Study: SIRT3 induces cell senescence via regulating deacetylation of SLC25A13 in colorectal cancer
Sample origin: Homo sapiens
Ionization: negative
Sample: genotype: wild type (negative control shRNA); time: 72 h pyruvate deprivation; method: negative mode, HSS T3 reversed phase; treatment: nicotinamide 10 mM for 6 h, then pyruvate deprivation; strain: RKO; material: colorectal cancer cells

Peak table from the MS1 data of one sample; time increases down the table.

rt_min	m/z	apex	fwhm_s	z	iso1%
13.36	144.9275	1.7e5	8	-	-
13.38	213.0878	6.1e5	44	-	-
13.38	489.2754	6.1e5	10	-	-
13.38	658.3866	3.3e5	4	-	-
13.38	149.0450	3.3e5	68	-	-
13.38	443.2456	2.9e5	8	-	-
13.38	335.2453	2.6e5	4	-	-
13.38	211.0721	2.4e5	35	-	-
13.38	174.0766	2.2e5	29	-	-
13.38	148.0609	2.2e5	10	-	-
13.38	218.0667	2.2e5	59	-	-
13.38	196.0611	2.1e5	49	-	-
13.38	446.3746	2.0e5	10	-	-
13.38	378.2742	1.8e5	10	-	-
13.38	162.0291	1.8e5	29	-	-
13.38	283.2267	1.7e5	10	-	-
13.38	249.0980	1.6e5	8	-	-
13.38	108.0378	1.6e5	8	-	-
13.39	114.9343	2.0e5	7	-	-
13.39	155.0343	2.0e5	10	-	-
13.41	329.2471	7.6e5	8	-	-
13.41	182.9869	3.7e5	17	-	-
13.41	228.9927	2.6e5	15	-	-
13.43	183.9326	7.2e5	7	-	-
13.43	194.9721	4.6e5	5	-	-
13.43	205.9647	3.9e5	4	-	-
13.44	821.5638	3.7e5	8	-	-
13.44	580.3286	3.0e5	3	-	-
13.44	203.9379	2.8e5	4	-	-
13.46	309.1728	1.9e6	7	-	-
13.46	904.6151	1.5e6	5	1	64
13.46	269.1206	1.5e6	9	-	-
13.46	173.9244	1.4e6	4	-	-
13.46	397.2246	1.2e6	5	-	-
13.46	367.2297	9.8e5	10	-	-
13.46	865.4987	8.6e5	9	1	60
13.46	353.2141	8.3e5	9	-	-
13.46	773.5317	7.2e5	9	-	-
13.46	427.1202	7.0e5	5	-	-
13.46	417.2087	6.7e5	9	-	-
